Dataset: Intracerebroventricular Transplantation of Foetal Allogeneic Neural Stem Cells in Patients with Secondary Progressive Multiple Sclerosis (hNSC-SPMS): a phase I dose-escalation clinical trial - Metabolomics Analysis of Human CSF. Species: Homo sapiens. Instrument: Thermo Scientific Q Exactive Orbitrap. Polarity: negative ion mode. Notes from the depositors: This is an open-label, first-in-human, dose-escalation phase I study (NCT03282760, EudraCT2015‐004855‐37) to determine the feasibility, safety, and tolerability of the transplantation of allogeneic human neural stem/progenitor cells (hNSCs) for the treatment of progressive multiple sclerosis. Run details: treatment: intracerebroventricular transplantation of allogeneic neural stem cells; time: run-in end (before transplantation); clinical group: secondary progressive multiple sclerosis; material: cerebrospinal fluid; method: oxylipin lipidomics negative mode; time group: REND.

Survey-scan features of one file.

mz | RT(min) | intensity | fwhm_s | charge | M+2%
274.7920 | 0.68 | 1.7e6 | 5 | - | -
676.5084 | 0.68 | 1.7e6 | 5 | 1 | 105
556.5968 | 0.68 | 1.7e6 | 5 | - | -
132.8851 | 0.68 | 1.4e6 | 4 | 1 | 19
578.5620 | 0.68 | 1.1e6 | 4 | - | -
286.7719 | 0.68 | 9.3e5 | 4 | - | -
390.7092 | 0.68 | 6.6e5 | 5 | - | -
142.9140 | 0.68 | 6.1e5 | 4 | - | -
192.9752 | 0.68 | 5.6e5 | 5 | - | -
450.6651 | 0.68 | 5.2e5 | 4 | - | -
462.6449 | 0.68 | 5.2e5 | 4 | - | -
590.5686 | 0.68 | 5.1e5 | 6 | - | -
568.5792 | 0.68 | 4.5e5 | 4 | - | -
205.0168 | 0.68 | 4.4e5 | 7 | - | -
494.8105 | 0.68 | 4.1e5 | 6 | - | -
344.7305 | 0.68 | 3.7e5 | 4 | - | -
766.4407 | 0.68 | 3.7e5 | 4 | - | -
634.5241 | 0.68 | 3.6e5 | 5 | - | -
588.5715 | 0.68 | 3.4e5 | 4 | - | -
646.1311 | 0.68 | 3.1e5 | 10 | - | -
646.5282 | 0.68 | 3.0e5 | 4 | - | -
526.6368 | 0.68 | 3.0e5 | 5 | - | -
215.0322 | 0.69 | 2.9e7 | 8 | 1 | 33
446.6707 | 0.69 | 4.7e6 | 4 | - | -
794.4228 | 0.69 | 3.9e6 | 5 | 1 | 84
384.7180 | 0.69 | 3.8e6 | 4 | - | -
564.5850 | 0.69 | 3.7e6 | 5 | - | -
154.8795 | 0.69 | 3.6e6 | 5 | - | -
128.8908 | 0.69 | 3.4e6 | 4 | 1 | 99
618.5496 | 0.69 | 2.6e6 | 5 | 1 | 102
506.6262 | 0.69 | 2.5e6 | 5 | - | -
497.0927 | 0.69 | 2.1e6 | 11 | 1 | 54
382.7210 | 0.69 | 1.7e6 | 4 | - | -
798.4162 | 0.69 | 1.6e6 | 5 | - | -
790.4288 | 0.69 | 1.4e6 | 5 | - | -
680.5019 | 0.69 | 1.3e6 | 4 | - | -
576.5649 | 0.69 | 1.3e6 | 4 | - | -
199.0371 | 0.69 | 9.2e5 | 5 | - | -
674.5114 | 0.69 | 8.4e5 | 5 | 1 | -
508.6236 | 0.69 | 8.1e5 | 5 | - | -
649.5260 | 0.69 | 6.6e5 | 4 | - | -
520.6033 | 0.69 | 6.3e5 | 4 | - | -
573.1086 | 0.69 | 6.3e5 | 11 | 1 | 22
682.4977 | 0.69 | 5.7e5 | 5 | - | -
238.9843 | 0.69 | 5.6e5 | 4 | - | -
591.5673 | 0.69 | 4.7e5 | 4 | - | -
626.5388 | 0.69 | 4.1e5 | 4 | 1 | 61
262.9003 | 0.69 | 3.7e5 | 6 | - | -
765.4434 | 0.69 | 3.6e5 | 4 | - | -
592.5657 | 0.69 | 3.4e5 | 4 | - | -
402.6890 | 0.69 | 3.4e5 | 4 | - | -
624.5625 | 0.69 | 3.3e5 | 4 | - | -
522.6004 | 0.69 | 3.3e5 | 4 | - | -
612.7246 | 0.69 | 3.1e5 | 7 | - | -
146.9693 | 0.69 | 1.1e6 | 4 | 1 | 43
182.9462 | 0.69 | 1.1e6 | 4 | 1 | 80
734.4672 | 0.69 | 8.1e5 | 5 | 1 | -
332.7506 | 0.69 | 8.1e5 | 5 | - | -
589.5704 | 0.69 | 5.4e5 | 4 | - | -
380.8144 | 0.69 | 5.4e5 | 5 | - | -
572.1118 | 0.69 | 4.7e5 | 10 | - | -
436.8518 | 0.69 | 4.7e5 | 7 | - | -
614.5555 | 0.69 | 4.3e5 | 4 | - | -
737.4619 | 0.69 | 3.4e5 | 5 | - | -
146.9819 | 0.70 | 4.8e6 | 6 | 1 | 32
191.0189 | 0.70 | 3.3e6 | 9 | 1 | -
167.0200 | 0.70 | 2.0e6 | 8 | 1 | -
622.5435 | 0.70 | 1.5e6 | 5 | 1 | 44
192.9877 | 0.70 | 1.3e6 | 5 | - | -
320.8587 | 0.70 | 9.6e5 | 5 | - | -
160.9976 | 0.70 | 6.1e5 | 5 | - | -
129.0180 | 0.70 | 5.8e5 | 10 | - | -
650.5236 | 0.70 | 4.8e5 | 4 | - | -
204.9409 | 0.70 | 4.6e5 | 6 | - | -
124.9901 | 0.70 | 3.8e5 | 11 | - | -
636.5208 | 0.70 | 3.7e5 | 4 | - | -
694.4790 | 0.70 | 3.6e5 | 4 | - | -
382.8115 | 0.70 | 3.6e5 | 5 | - | -
764.4434 | 0.70 | 3.4e5 | 4 | - | -
246.8061 | 0.70 | 3.3e5 | 4 | - | -
378.8174 | 0.70 | 3.2e5 | 5 | - | -
793.4245 | 0.70 | 3.2e5 | 4 | - | -
496.7315 | 0.70 | 3.2e5 | 4 | - | -
206.9381 | 0.70 | 3.1e5 | 5 | - | -
185.9931 | 0.70 | 3.1e5 | 4 | - | -
111.0074 | 0.70 | 3.1e5 | 9 | - | -
767.4383 | 0.70 | 3.0e5 | 4 | - | -
135.0286 | 0.71 | 2.7e6 | 9 | 1 | -
322.8558 | 0.71 | 1.3e6 | 5 | - | -
175.0238 | 0.71 | 9.0e5 | 4 | - | -
128.0340 | 0.71 | 7.2e5 | 5 | - | -
264.8974 | 0.71 | 4.4e5 | 5 | - | -
194.9847 | 0.71 | 4.1e5 | 5 | - | -
740.4547 | 0.71 | 3.6e5 | 5 | - | -
732.4704 | 0.71 | 3.1e5 | 6 | 1 | -
556.6872 | 0.71 | 3.0e5 | 5 | - | -
103.0386 | 0.71 | 7.7e5 | 5 | - | -
201.0379 | 0.71 | 5.5e5 | 3 | - | -
189.0396 | 0.71 | 5.2e5 | 3 | - | -
500.0902 | 0.71 | 4.8e5 | 10 | - | -
